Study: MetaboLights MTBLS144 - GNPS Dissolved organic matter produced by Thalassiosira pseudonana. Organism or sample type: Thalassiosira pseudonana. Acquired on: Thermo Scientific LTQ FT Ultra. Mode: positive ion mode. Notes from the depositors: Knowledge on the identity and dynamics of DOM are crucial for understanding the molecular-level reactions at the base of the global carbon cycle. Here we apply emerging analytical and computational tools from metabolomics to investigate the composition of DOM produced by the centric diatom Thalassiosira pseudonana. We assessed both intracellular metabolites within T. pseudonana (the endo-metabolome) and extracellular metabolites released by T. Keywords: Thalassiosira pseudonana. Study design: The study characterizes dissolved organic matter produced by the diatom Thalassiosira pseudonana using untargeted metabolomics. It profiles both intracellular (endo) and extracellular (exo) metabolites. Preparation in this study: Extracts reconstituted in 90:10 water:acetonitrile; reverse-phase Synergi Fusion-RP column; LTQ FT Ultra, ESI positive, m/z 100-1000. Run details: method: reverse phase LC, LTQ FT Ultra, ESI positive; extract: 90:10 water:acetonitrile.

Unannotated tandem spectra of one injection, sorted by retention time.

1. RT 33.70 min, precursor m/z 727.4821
{341.1379/0.048 430.9794/0.060 431.9707/0.290 433.0968/0.058 435.1713/0.055 449.2137/0.081 461.3090/0.098 490.6654/0.086 497.0266/0.045 504.6796/0.172 522.7659/0.078 524.5515/0.045 533.7840/0.051 560.6616/0.090 582.4980/0.062 589.6625/0.094 590.5125/0.098 591.6954/0.148 601.1193/0.111 608.2201/0.056 641.3240/1.000 642.3310/0.423 643.4575/0.063 655.4539/0.127 658.5205/0.468 659.8844/0.109 681.6346/0.047 682.3342/0.088}

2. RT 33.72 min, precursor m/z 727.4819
{227.0447/0.070 257.3225/0.054 327.1333/0.094 337.2154/0.116 418.4013/0.075 432.1609/0.241 449.1103/0.110 455.8765/0.069 498.9559/0.121 506.9247/0.067 508.1726/0.050 522.9631/0.089 526.0810/0.064 543.4272/0.059 586.1949/0.049 590.5256/0.326 591.3243/0.156 592.1335/0.071 602.2683/0.071 620.0930/0.053 641.1458/1.000 641.7627/0.163 642.4640/0.807 657.6476/0.078 658.6694/0.218 659.9184/0.140 668.7363/0.208 682.6711/0.083}

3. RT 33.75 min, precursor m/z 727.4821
{337.3125/0.134 431.0414/0.121 432.2496/0.149 449.1473/0.160 461.0818/0.146 522.5639/0.159 569.1108/0.095 574.2480/0.114 578.7819/0.162 590.6675/0.359 591.8024/0.175 601.6196/0.101 614.1619/0.092 628.5400/0.097 641.1951/0.542 641.8695/0.196 642.4300/1.000 643.1227/0.436 643.7770/0.102 655.1033/0.109 656.3334/0.128 657.7223/0.255 658.7108/0.710 659.8412/0.102 660.3790/0.138 680.5800/0.341 689.4881/0.140 693.2200/0.143}

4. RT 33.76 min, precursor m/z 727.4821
{226.9868/0.121 432.0433/0.335 449.4385/0.110 453.3781/0.135 454.9239/0.178 523.3001/0.156 556.4708/0.126 571.2503/0.219 589.4567/0.234 589.9578/0.320 590.7144/0.396 598.8692/0.167 601.4709/0.201 625.1804/0.118 641.3079/1.000 642.2867/0.772 643.2571/0.196 655.3400/0.182 658.4411/0.577 658.9832/0.107 659.8677/0.146 666.3698/0.158 669.8163/0.156 670.5807/0.234 679.7073/0.118 680.6619/0.250 681.9243/0.139 698.3320/0.172}

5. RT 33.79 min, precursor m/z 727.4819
{327.0779/0.084 337.0896/0.058 375.1005/0.066 414.4235/0.048 430.9939/0.132 432.5246/0.070 436.3269/0.055 439.1387/0.090 449.2780/0.269 522.5131/0.055 550.3328/0.051 556.7146/0.128 590.5757/0.158 591.1457/0.079 598.5442/0.052 600.1863/0.309 610.6875/0.060 641.3452/1.000 642.4000/0.559 643.1479/0.061 643.6884/0.044 655.4773/0.087 656.4111/0.057 657.9615/0.110 658.4971/0.106 659.0817/0.098 659.7420/0.271 681.0374/0.277}

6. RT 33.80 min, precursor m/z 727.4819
{213.2254/0.085 310.9055/0.096 337.2100/0.145 413.1019/0.120 432.3921/0.278 449.1718/0.194 454.7301/0.146 455.5418/0.112 466.4697/0.136 484.5783/0.111 493.9913/0.087 507.3989/0.132 523.1206/0.156 590.6504/0.237 611.5970/0.081 641.3069/0.934 642.4564/1.000 643.3165/0.147 656.4334/0.160 657.7175/0.119 658.4026/0.511 659.4242/0.222 660.1431/0.131 680.8424/0.317 681.9793/0.275 682.6258/0.178 684.3067/0.119 689.0807/0.141}

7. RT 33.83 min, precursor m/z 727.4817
{233.0820/0.069 300.7849/0.071 337.0507/0.080 432.2524/0.203 483.1812/0.065 522.9478/0.085 575.4663/0.069 588.7791/0.080 589.5797/0.082 590.5081/0.312 591.1599/0.188 598.8127/0.086 609.9370/0.146 640.3602/0.115 641.3090/1.000 642.2054/0.875 643.3055/0.063 646.6423/0.066 654.8746/0.077 658.0767/0.199 658.5807/0.196 659.0890/0.119 659.6339/0.109 667.9084/0.096 680.7659/0.252 682.5132/0.130 700.9521/0.083 705.4459/0.085}

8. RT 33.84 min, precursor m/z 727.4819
{337.2384/0.100 431.2294/0.150 431.9531/0.258 464.7914/0.166 522.3875/0.096 523.1348/0.130 531.7657/0.088 544.1752/0.087 551.7706/0.130 588.7891/0.097 590.6385/0.549 591.7580/0.232 599.7644/0.119 602.5549/0.092 634.1921/0.122 641.2532/0.771 642.3233/1.000 643.5259/0.149 646.3922/0.087 655.3544/0.146 656.6018/0.136 657.8557/0.153 658.4760/0.205 659.4377/0.487 680.1687/0.102 681.2304/0.094 691.4767/0.187 710.1732/0.099}

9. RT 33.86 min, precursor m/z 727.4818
{368.7169/0.138 374.9509/0.086 431.5247/0.083 432.3228/0.138 446.9584/0.121 454.6661/0.142 470.6848/0.131 522.7482/0.077 523.4915/0.077 556.4305/0.134 589.6797/0.127 590.6663/0.541 591.8622/0.179 600.0296/0.132 627.0774/0.081 641.1509/0.590 641.6625/0.130 642.3144/1.000 643.3868/0.402 657.6066/0.079 658.8531/0.245 659.5549/0.185 669.5117/0.091 679.4464/0.068 680.6801/0.135 681.3538/0.083 682.1720/0.112 683.3889/0.084}

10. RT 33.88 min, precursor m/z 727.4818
{337.3837/0.145 432.0996/0.085 449.4795/0.192 453.3119/0.121 522.3633/0.144 523.8580/0.284 540.2236/0.093 558.3125/0.083 572.6708/0.096 590.5011/0.430 591.2410/0.242 591.8961/0.191 624.4302/0.098 626.4115/0.132 632.8853/0.118 641.2311/0.853 642.3858/1.000 643.3849/0.357 656.5559/0.087 657.9669/0.145 658.7661/0.472 659.7605/0.305 668.3910/0.089 669.3452/0.144 680.2844/0.190 681.3787/0.224 691.8214/0.092 699.4914/0.210}

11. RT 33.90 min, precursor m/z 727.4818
{391.4205/0.135 414.4660/0.110 433.0956/0.073 441.3178/0.093 449.3804/0.278 453.7699/0.152 464.3107/0.077 486.7530/0.091 522.7840/0.151 544.2973/0.069 560.0631/0.103 589.6651/0.105 590.5918/0.343 591.3367/0.140 591.8776/0.090 600.6415/0.123 601.1786/0.065 636.6641/0.083 640.1913/0.068 640.7339/0.191 641.3320/1.000 642.3971/0.410 645.3090/0.097 655.3656/0.081 658.4489/0.146 674.4689/0.090 680.6435/0.109 688.6252/0.075}

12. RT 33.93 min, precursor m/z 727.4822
{337.4114/0.198 413.0739/0.214 430.8497/0.268 431.8465/0.206 449.2284/0.230 454.8213/0.108 469.1555/0.127 522.9958/0.250 524.0553/0.122 574.9726/0.162 575.7975/0.119 589.7879/0.199 590.7905/0.698 640.3978/0.096 641.3793/1.000 642.3877/0.725 643.2978/0.346 644.6019/0.106 650.3365/0.250 657.7166/0.278 658.2732/0.630 662.3526/0.121 671.3281/0.104 672.6176/0.161 680.5510/0.402 681.4675/0.252 682.1861/0.160 690.3812/0.131}

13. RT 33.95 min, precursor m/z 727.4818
{337.2638/0.130 386.3396/0.124 432.4276/0.100 464.8129/0.191 470.2283/0.117 522.4850/0.169 532.6699/0.100 538.2576/0.151 547.8178/0.107 556.4722/0.135 583.7917/0.113 589.0646/0.101 589.8747/0.105 590.7242/0.403 591.5890/0.273 610.1664/0.100 611.5287/0.092 641.2298/0.891 642.4028/1.000 643.2763/0.112 656.4803/0.271 658.5456/0.517 661.2476/0.158 668.6429/0.255 679.5129/0.233 680.2706/0.212 681.0320/0.099 685.3248/0.250}

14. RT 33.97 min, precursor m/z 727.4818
{337.2963/0.106 425.3511/0.083 431.1032/0.098 433.1167/0.089 449.3680/0.103 460.9934/0.076 463.2802/0.165 470.9311/0.065 475.2368/0.085 521.8184/0.078 522.5867/0.184 524.1142/0.127 532.8525/0.066 558.4740/0.078 559.3130/0.073 590.6701/0.358 641.3605/1.000 642.3825/0.606 643.6210/0.096 655.5301/0.093 656.3018/0.065 657.7139/0.067 658.4828/0.223 659.3541/0.120 665.4692/0.082 667.8055/0.065 680.7202/0.096 686.5745/0.077}

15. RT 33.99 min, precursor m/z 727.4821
{287.2265/0.125 337.4172/0.160 357.9786/0.114 432.3810/0.528 449.6927/0.146 461.5302/0.214 462.8130/0.121 474.5691/0.121 475.7892/0.239 522.8659/0.241 561.5916/0.126 574.9473/0.130 585.0435/0.124 590.5770/0.334 591.5994/0.391 599.8022/0.181 600.6590/0.133 612.3313/0.117 641.3554/1.000 642.3322/0.511 649.4818/0.109 657.1698/0.144 657.7747/0.288 658.4297/0.482 659.0108/0.234 659.7610/0.164 679.5023/0.141 681.6895/0.185}

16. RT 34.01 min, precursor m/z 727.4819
{337.1777/0.099 353.3776/0.083 370.1980/0.068 385.8499/0.075 413.2677/0.093 414.4471/0.093 431.0795/0.133 432.0254/0.075 432.9026/0.086 449.3225/0.091 453.3423/0.172 455.9665/0.075 464.8078/0.068 492.2563/0.087 541.3384/0.087 590.7255/0.159 600.9362/0.123 608.6351/0.201 628.1344/0.090 641.2592/1.000 642.3488/0.866 643.3052/0.147 656.6304/0.119 658.4517/0.555 668.3653/0.151 681.3214/0.099 691.4205/0.100 696.4778/0.187}

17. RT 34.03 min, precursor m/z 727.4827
{337.3652/0.120 386.8448/0.077 430.9424/0.131 432.0322/0.159 433.2084/0.068 439.4814/0.114 456.4637/0.123 463.4075/0.075 464.7328/0.068 469.2227/0.130 521.5803/0.164 530.8303/0.069 544.7673/0.084 573.5593/0.063 590.7193/0.107 591.4287/0.116 601.7316/0.093 641.3581/0.521 642.2941/1.000 643.3965/0.227 655.1936/0.071 658.3060/0.229 658.8836/0.094 659.6224/0.077 679.6429/0.067 680.8555/0.147 682.4239/0.067 690.6096/0.113}

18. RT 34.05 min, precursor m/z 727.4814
{337.1281/0.142 345.0208/0.064 421.0951/0.071 430.9167/0.098 432.3013/0.188 448.7791/0.070 463.1851/0.053 469.3980/0.052 489.8353/0.054 507.0663/0.102 523.0901/0.077 558.3323/0.064 590.0824/0.089 590.6940/0.200 591.3972/0.134 601.0273/0.094 601.9252/0.059 632.8818/0.067 641.1613/1.000 642.3498/0.168 655.5719/0.126 656.1261/0.080 658.6442/0.542 659.5898/0.188 680.7863/0.173 681.7306/0.146 693.5198/0.132 695.5170/0.136}

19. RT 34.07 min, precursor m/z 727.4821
{231.2475/0.058 300.8445/0.134 372.0359/0.065 416.4120/0.063 431.3859/0.149 432.1348/0.169 436.0540/0.078 438.7320/0.058 522.3223/0.091 522.9436/0.058 523.6246/0.135 546.4641/0.109 589.2694/0.145 589.8254/0.285 590.6945/0.241 600.4778/0.213 602.4840/0.143 636.3143/0.088 641.1765/0.548 642.3629/1.000 656.3309/0.363 657.4243/0.074 658.0687/0.158 658.6957/0.391 659.5521/0.126 667.0532/0.100 680.3175/0.221 681.6506/0.070}

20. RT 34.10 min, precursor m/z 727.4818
{336.9799/0.102 430.8795/0.086 432.1746/0.214 434.5152/0.095 436.1668/0.086 440.4313/0.072 449.3069/0.121 479.0846/0.066 522.2378/0.071 523.0569/0.074 525.0618/0.062 552.5970/0.062 574.8980/0.093 589.6013/0.124 590.7700/0.172 591.8708/0.126 599.8698/0.065 626.3130/0.061 631.2509/0.063 641.2983/1.000 642.2628/0.598 643.3356/0.197 656.1754/0.099 656.8260/0.092 658.5862/0.306 669.1060/0.065 681.8828/0.110 682.9171/0.088}

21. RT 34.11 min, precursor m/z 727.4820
{303.3441/0.167 430.8875/0.140 432.2763/0.316 448.0753/0.289 465.7391/0.188 496.1299/0.136 506.8886/0.120 522.4191/0.153 523.1307/0.136 557.9571/0.111 574.7349/0.223 582.3531/0.110 588.9538/0.115 589.7318/0.194 590.7161/0.460 591.8583/0.121 599.0829/0.117 601.5413/0.127 640.9315/0.341 641.4645/1.000 642.2343/0.639 656.9111/0.147 657.8159/0.245 658.3484/0.382 659.9747/0.218 668.6846/0.208 669.4683/0.111 670.2972/0.113}

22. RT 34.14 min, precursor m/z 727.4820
{246.9627/0.159 337.1745/0.077 413.0347/0.064 415.1688/0.103 431.9786/0.064 449.4262/0.147 463.1924/0.133 463.7129/0.062 488.9678/0.070 521.5713/0.082 523.0773/0.071 558.5038/0.060 564.3782/0.067 589.9527/0.107 590.6935/0.257 600.7584/0.154 639.1380/0.100 641.2579/1.000 641.9198/0.167 642.4215/0.227 658.6551/0.251 659.5375/0.062 660.2430/0.097 665.1870/0.154 681.5343/0.221 682.5966/0.062 684.2909/0.062 685.2939/0.063}

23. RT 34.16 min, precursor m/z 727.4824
{337.0046/0.142 413.4213/0.068 432.1542/0.070 451.2537/0.077 454.6570/0.071 463.3080/0.179 523.0898/0.079 543.2250/0.103 567.4727/0.070 574.6014/0.072 587.0787/0.101 589.9520/0.165 590.6068/0.182 600.4077/0.120 601.1927/0.201 602.1696/0.068 627.3690/0.260 641.3470/1.000 641.9944/0.096 642.5942/0.672 655.2698/0.108 656.3074/0.239 658.1274/0.094 658.7891/0.342 659.3444/0.177 668.3455/0.110 669.7031/0.124 692.1970/0.073}

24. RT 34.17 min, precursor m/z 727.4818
{379.3032/0.097 432.1307/0.175 449.4829/0.146 451.3827/0.076 454.9052/0.242 461.2419/0.112 464.6570/0.083 480.3534/0.071 521.2759/0.074 541.5314/0.116 589.9253/0.123 590.6099/0.350 591.6868/0.096 597.2597/0.148 600.7441/0.110 607.2519/0.115 640.8485/0.165 641.3581/1.000 642.3832/0.977 642.9691/0.093 656.5999/0.163 657.5519/0.085 658.4210/0.132 659.8716/0.092 672.4292/0.078 679.6920/0.081 680.7620/0.265 682.5649/0.100}

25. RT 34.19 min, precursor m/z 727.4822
{320.1272/0.072 366.0504/0.047 413.2306/0.112 432.3928/0.070 449.0982/0.073 461.5010/0.114 481.2607/0.042 487.5088/0.044 514.7612/0.058 542.2437/0.098 586.2471/0.065 590.7147/0.614 591.4897/0.229 592.4090/0.049 601.2985/0.057 614.5252/0.073 623.4095/0.049 629.4170/0.054 641.2178/1.000 642.2372/0.422 643.6238/0.187 657.8399/0.058 658.4439/0.216 666.4117/0.076 681.4543/0.152 683.5354/0.042 692.5335/0.072 721.7441/0.154}

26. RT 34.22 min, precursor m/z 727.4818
{390.3760/0.126 430.5149/0.082 431.2924/0.200 431.9947/0.305 454.4399/0.090 473.2908/0.102 475.1842/0.089 522.0529/0.078 523.4205/0.128 523.9785/0.076 530.7730/0.094 541.4832/0.098 556.9069/0.145 583.3105/0.107 589.6806/0.075 590.7111/0.472 591.6007/0.105 598.6836/0.064 601.2047/0.067 610.7500/0.097 613.4993/0.072 641.2028/1.000 642.2944/0.291 643.4897/0.097 657.6176/0.063 658.8498/0.499 681.2806/0.165 684.6136/0.127}

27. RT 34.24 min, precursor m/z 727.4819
{304.9510/0.082 337.1136/0.111 413.2625/0.123 431.2789/0.231 431.9501/0.120 433.2886/0.219 456.1335/0.099 479.1458/0.183 522.6586/0.082 523.1930/0.132 557.1089/0.167 573.3244/0.120 574.5132/0.146 589.9152/0.391 590.8293/0.399 611.7466/0.103 612.3220/0.097 641.1807/1.000 642.3229/0.985 643.2255/0.341 658.5234/0.592 659.4598/0.279 668.4225/0.103 670.2881/0.096 675.2637/0.119 675.8412/0.121 680.5607/0.138 690.2045/0.089}

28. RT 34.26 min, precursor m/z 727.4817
{257.2183/0.084 336.6557/0.144 337.2358/0.125 385.4259/0.092 432.0235/0.169 433.2082/0.105 438.2772/0.147 449.4052/0.162 455.0062/0.148 542.2831/0.090 586.7015/0.102 589.6323/0.213 590.4221/0.710 590.9766/0.110 612.0423/0.128 640.7263/0.085 641.3110/0.508 642.3069/1.000 658.0341/0.221 658.7775/0.097 660.0062/0.362 668.8426/0.081 680.0782/0.086 680.6870/0.198 681.4577/0.116 682.1335/0.109 697.4785/0.082 698.5566/0.148}

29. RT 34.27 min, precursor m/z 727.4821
{328.9565/0.127 337.2848/0.216 432.1843/0.321 433.3393/0.241 449.3565/0.159 454.6561/0.177 465.4386/0.200 522.5301/0.244 523.2273/0.147 558.5060/0.135 560.6426/0.116 590.0411/0.302 590.9429/0.408 591.9444/0.142 594.6899/0.174 601.3339/0.311 606.9003/0.159 610.3361/0.154 614.1230/0.125 641.3442/1.000 642.2801/0.782 642.9472/0.170 658.4096/0.456 659.8229/0.212 668.7559/0.208 680.8702/0.330 682.1477/0.139 700.0266/0.272}

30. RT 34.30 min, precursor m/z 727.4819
{431.9100/0.110 433.3352/0.123 440.9539/0.102 449.1223/0.089 449.7203/0.082 454.8247/0.084 548.8080/0.137 559.3152/0.081 569.4522/0.084 590.6357/0.344 599.9669/0.098 600.5288/0.149 601.7675/0.095 609.6506/0.104 611.0097/0.090 641.2607/1.000 642.2850/0.646 643.4131/0.141 656.3793/0.125 658.3038/0.125 658.8893/0.094 659.5152/0.090 660.0744/0.097 669.4612/0.083 671.0392/0.095 680.5521/0.101 683.1201/0.188 699.7847/0.098}

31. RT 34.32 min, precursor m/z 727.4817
{217.1257/0.188 231.1535/0.138 449.3527/0.172 461.2018/0.320 466.1030/0.257 487.5070/0.219 498.4084/0.384 505.5622/0.130 522.7665/0.175 571.4013/0.137 584.5889/0.134 589.7003/0.405 590.5281/0.652 591.2773/0.475 593.1852/0.168 598.8822/0.161 600.4311/0.233 611.0815/0.291 641.2444/1.000 641.7629/0.547 642.3857/0.814 655.2808/0.156 655.8547/0.285 658.7850/0.138 659.5096/0.573 681.2048/0.473 682.4291/0.171 695.1553/0.324}

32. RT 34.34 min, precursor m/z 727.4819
{363.0926/0.226 375.3454/0.084 432.0527/0.609 449.4324/0.109 451.5287/0.129 461.2016/0.092 463.2402/0.169 474.8896/0.108 504.9853/0.083 522.1974/0.125 532.8508/0.220 589.4718/0.137 590.3226/0.277 591.7882/0.240 598.6182/0.084 601.4550/0.279 627.2848/0.177 641.3726/1.000 642.3155/0.582 643.2759/0.288 643.8169/0.088 658.8304/0.707 659.4681/0.103 662.7130/0.101 667.5441/0.258 680.6302/0.412 681.1517/0.156 684.1851/0.098}

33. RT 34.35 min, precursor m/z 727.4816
{227.2778/0.067 334.2860/0.156 359.2250/0.096 413.4365/0.107 431.9206/0.081 433.0525/0.152 447.0958/0.086 449.3906/0.077 454.7569/0.090 458.5318/0.083 464.8172/0.072 475.2219/0.157 483.4770/0.081 509.8706/0.101 523.9232/0.154 530.8463/0.080 543.7745/0.292 560.5474/0.105 590.6959/0.447 591.6964/0.158 641.2230/1.000 642.2958/0.966 658.9336/0.168 659.8236/0.214 668.1152/0.098 681.9466/0.106 690.2432/0.075 700.5142/0.067}

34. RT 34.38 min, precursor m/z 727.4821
{300.9270/0.083 435.2250/0.102 446.7616/0.087 454.8793/0.098 461.4488/0.136 462.8650/0.354 471.3369/0.153 522.2911/0.218 523.3204/0.229 590.4744/0.214 600.6490/0.118 612.1364/0.149 641.1506/0.857 642.4672/1.000 643.4593/0.146 655.3042/0.137 658.0662/0.126 658.5997/0.212 659.1103/0.154 659.6373/0.095 663.7990/0.095 669.0031/0.087 669.9802/0.111 679.4020/0.172 680.5865/0.508 681.6996/0.245 682.4426/0.212 699.6160/0.136}

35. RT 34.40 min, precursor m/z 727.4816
{327.3540/0.189 334.2566/0.086 336.1515/0.168 337.1045/0.220 430.9159/0.148 431.9919/0.365 446.9768/0.087 460.8148/0.105 464.3307/0.139 464.9695/0.077 522.5186/0.108 533.5491/0.116 546.0803/0.087 556.8950/0.081 589.8589/0.221 590.8239/0.262 592.0505/0.103 612.5700/0.118 617.1476/0.074 641.2978/1.000 642.3911/0.759 657.5283/0.176 658.3387/0.798 658.9949/0.123 659.7795/0.149 680.4698/0.632 681.4155/0.137 684.4031/0.073}

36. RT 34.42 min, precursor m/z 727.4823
{320.0011/0.114 426.1238/0.125 431.0739/0.294 431.9967/0.171 437.9613/0.123 453.7851/0.148 463.9872/0.111 474.1102/0.248 523.0966/0.246 524.1670/0.105 528.5354/0.194 530.9474/0.118 590.4756/0.585 600.9500/0.131 607.9064/0.114 611.5539/0.275 623.2437/0.157 640.5759/0.145 641.2794/1.000 642.2948/0.785 658.5331/0.392 659.4946/0.472 667.5244/0.271 668.3387/0.184 669.5474/0.212 680.9020/0.202 682.0388/0.142 691.5218/0.134}

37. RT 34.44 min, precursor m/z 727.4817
{334.9681/0.075 431.0724/0.174 431.9654/0.310 433.2646/0.206 449.3642/0.173 482.2630/0.101 504.0511/0.087 522.8904/0.156 530.9185/0.094 544.0627/0.078 556.2256/0.073 586.0250/0.099 587.7836/0.094 590.6775/0.203 591.6343/0.164 625.1788/0.073 641.5190/0.962 642.4651/0.366 643.3638/0.181 657.3998/0.157 658.3605/1.000 658.9230/0.233 659.5117/0.105 670.2579/0.229 671.7000/0.108 679.9302/0.116 680.5618/0.345 681.4892/0.078}

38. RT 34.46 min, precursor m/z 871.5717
{459.1951/0.011 460.2328/0.014 461.2345/0.014 532.7641/0.017 533.2723/0.673 534.1843/0.199 561.1788/0.022 592.1478/0.177 593.2070/1.000 594.1605/0.304}

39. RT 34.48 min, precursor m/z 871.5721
{460.2263/0.015 461.2448/0.013 519.1172/0.011 532.1653/0.010 533.1957/0.661 534.2056/0.199 561.1662/0.022 592.2098/0.191 593.2430/1.000 594.2079/0.280}

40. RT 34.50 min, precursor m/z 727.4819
{364.4137/0.119 431.9028/0.278 449.3855/0.247 454.7103/0.186 455.7403/0.133 463.7503/0.149 520.4195/0.114 522.7246/0.221 583.6295/0.175 591.0527/0.275 591.7784/0.240 600.7834/0.228 627.3001/0.109 628.3126/0.125 639.3030/0.126 640.4476/0.178 641.2554/1.000 641.9083/0.176 642.4167/0.734 643.0916/0.131 656.4128/0.337 657.6091/0.282 658.5126/0.809 659.8730/0.242 676.6545/0.127 680.2895/0.166 681.8670/0.229 693.5092/0.197}

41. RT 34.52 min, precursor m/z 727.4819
{316.6972/0.088 337.3728/0.131 432.1057/0.502 433.0932/0.283 440.4121/0.438 461.3438/0.139 462.3004/0.122 502.5289/0.096 508.1699/0.104 521.9070/0.123 530.8839/0.224 568.1622/0.109 571.9305/0.150 589.9272/0.167 590.7226/0.848 591.9704/0.146 600.8691/0.140 605.5012/0.122 627.5511/0.144 641.2722/1.000 642.1491/0.395 648.7580/0.140 653.5024/0.128 658.6831/0.362 659.4197/0.110 661.9911/0.215 680.6775/0.589 684.4343/0.097}

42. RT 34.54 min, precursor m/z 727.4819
{301.3033/0.076 371.1314/0.070 430.3450/0.078 431.5201/0.213 432.1239/0.081 449.5049/0.088 463.2505/0.073 474.5042/0.118 521.9727/0.068 528.4269/0.189 530.5612/0.146 540.0735/0.061 590.3060/0.229 590.9507/0.331 591.8795/0.279 601.5284/0.207 641.2792/1.000 642.2756/0.360 643.3606/0.145 657.1313/0.079 658.4277/0.578 659.9116/0.163 663.5585/0.061 669.8187/0.129 680.4993/0.114 681.6705/0.103 682.7794/0.085 687.4144/0.091}

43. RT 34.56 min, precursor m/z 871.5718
{460.2776/0.012 461.1768/0.018 519.2618/0.012 533.2432/0.673 534.2090/0.174 561.1879/0.021 592.1474/0.188 593.1706/1.000 594.1697/0.282}

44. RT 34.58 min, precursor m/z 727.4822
{217.0593/0.052 243.0756/0.087 335.1732/0.065 336.3886/0.091 336.9874/0.051 424.0691/0.050 430.8634/0.109 432.0829/0.107 439.9136/0.066 454.8002/0.101 464.6592/0.127 507.2156/0.094 589.6394/0.134 590.3755/0.223 590.8829/0.073 591.4653/0.088 641.3564/1.000 642.3337/0.541 643.1685/0.053 656.4642/0.092 657.7170/0.128 658.2780/0.215 658.8472/0.255 659.5488/0.121 660.1543/0.085 668.4525/0.083 673.3584/0.135 677.1472/0.084}

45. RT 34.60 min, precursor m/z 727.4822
{432.7758/0.117 451.1917/0.091 507.1216/0.114 512.5999/0.114 577.4342/0.101 579.7244/0.127 580.7286/0.145 581.7584/0.278 582.8046/0.187 590.1749/0.082 596.7529/0.082 601.1133/0.086 639.9200/0.112 641.1800/0.279 641.7815/0.113 642.4377/0.197 644.5680/0.137 652.5454/0.075 654.2430/0.156 655.1135/0.158 658.6455/0.112 663.4472/0.106 680.2164/0.231 680.7248/0.149 681.3923/1.000 682.5341/0.249 685.6556/0.178 705.1719/0.073}
